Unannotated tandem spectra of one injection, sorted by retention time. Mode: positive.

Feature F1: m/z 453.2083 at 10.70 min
<pre>
mz 80.947 intens 15
mz 123.043 intens 38
mz 163.073 intens 18
mz 164.081 intens 16
mz 193.085 intens 21
mz 207.098 intens 20
mz 209.080 intens 50
mz 223.094 intens 22
mz 235.130 intens 25
mz 237.108 intens 24
mz 265.106 intens 25
mz 267.120 intens 14
mz 450.408 intens 100
mz 451.202 intens 14
mz 451.231 intens 16
mz 451.260 intens 24
mz 451.413 intens 79
mz 453.209 intens 18
</pre>

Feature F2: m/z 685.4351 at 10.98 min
<pre>
mz 123.041 intens 12
mz 137.058 intens 8
mz 179.069 intens 7
mz 181.084 intens 7
mz 193.084 intens 14
mz 195.098 intens 8
mz 216.922 intens 15
mz 235.129 intens 10
mz 237.109 intens 20
mz 251.122 intens 10
mz 253.104 intens 7
mz 295.154 intens 10
mz 323.144 intens 9
mz 627.572 intens 14
mz 683.360 intens 7
mz 683.589 intens 9
mz 683.633 intens 21
mz 685.433 intens 100
</pre>

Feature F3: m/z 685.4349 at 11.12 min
<pre>
mz 123.042 intens 14
mz 137.058 intens 8
mz 181.082 intens 8
mz 195.098 intens 8
mz 197.079 intens 8
mz 211.093 intens 5
mz 216.923 intens 9
mz 235.131 intens 5
mz 237.111 intens 7
mz 253.103 intens 5
mz 295.152 intens 7
mz 323.148 intens 7
mz 325.164 intens 5
mz 367.174 intens 5
mz 683.356 intens 5
mz 683.554 intens 5
mz 683.634 intens 13
mz 685.435 intens 100
</pre>

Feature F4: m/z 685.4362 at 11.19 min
<pre>
mz 123.041 intens 3
mz 181.085 intens 2
mz 197.078 intens 2
mz 216.922 intens 3
mz 223.094 intens 2
mz 237.110 intens 3
mz 251.124 intens 1
mz 267.121 intens 1
mz 293.136 intens 2
mz 295.153 intens 2
mz 311.150 intens 1
mz 323.143 intens 2
mz 351.171 intens 1
mz 683.340 intens 1
mz 683.439 intens 1
mz 683.555 intens 2
mz 683.629 intens 4
mz 685.434 intens 100
</pre>

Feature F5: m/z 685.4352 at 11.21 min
<pre>
mz 683.596 intens 1
mz 685.435 intens 100
</pre>

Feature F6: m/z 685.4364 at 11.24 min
<pre>
mz 685.437 intens 100
</pre>

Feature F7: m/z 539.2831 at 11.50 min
<pre>
mz 123.041 intens 32
mz 137.058 intens 13
mz 181.084 intens 16
mz 197.080 intens 13
mz 200.952 intens 13
mz 221.113 intens 15
mz 223.093 intens 13
mz 235.132 intens 14
mz 237.111 intens 27
mz 251.127 intens 14
mz 256.265 intens 13
mz 281.296 intens 15
mz 282.278 intens 100
mz 283.282 intens 17
mz 295.151 intens 15
mz 299.305 intens 23
mz 537.265 intens 27
mz 539.291 intens 13
</pre>

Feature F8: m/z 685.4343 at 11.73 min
<pre>
mz 123.042 intens 13
mz 137.056 intens 4
mz 179.068 intens 3
mz 181.083 intens 5
mz 193.083 intens 4
mz 195.100 intens 3
mz 197.076 intens 6
mz 209.078 intens 4
mz 216.921 intens 6
mz 226.951 intens 6
mz 237.110 intens 5
mz 267.119 intens 5
mz 295.151 intens 4
mz 323.144 intens 5
mz 325.161 intens 5
mz 683.320 intens 4
mz 683.629 intens 8
mz 685.435 intens 100
</pre>

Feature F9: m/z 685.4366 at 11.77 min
<pre>
mz 123.042 intens 7
mz 137.056 intens 6
mz 158.967 intens 4
mz 181.085 intens 6
mz 195.098 intens 6
mz 216.922 intens 6
mz 226.950 intens 8
mz 237.112 intens 8
mz 253.106 intens 6
mz 295.152 intens 5
mz 309.173 intens 3
mz 311.146 intens 5
mz 323.146 intens 3
mz 325.164 intens 3
mz 337.158 intens 3
mz 385.182 intens 4
mz 683.628 intens 13
mz 685.434 intens 100
</pre>

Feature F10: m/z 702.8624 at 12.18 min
<pre>
mz 90.977 intens 6
mz 158.964 intens 26
mz 226.951 intens 100
mz 227.956 intens 4
mz 294.938 intens 7
mz 362.926 intens 16
mz 430.911 intens 7
</pre>

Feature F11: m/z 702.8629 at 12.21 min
<pre>
mz 90.976 intens 2
mz 123.042 intens 2
mz 158.965 intens 21
mz 200.954 intens 2
mz 226.951 intens 100
mz 227.957 intens 7
mz 280.894 intens 4
mz 282.888 intens 2
mz 294.936 intens 6
mz 362.927 intens 15
mz 430.918 intens 6
</pre>

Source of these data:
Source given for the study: fish gut microbiome
Acquired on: maXis
Method: maXis LC-MS/MS
Material: gut microbiome culture with seaweed
Project: Seaweed Digestion Cultures
Keywords: fish, seaweed, metabolomics
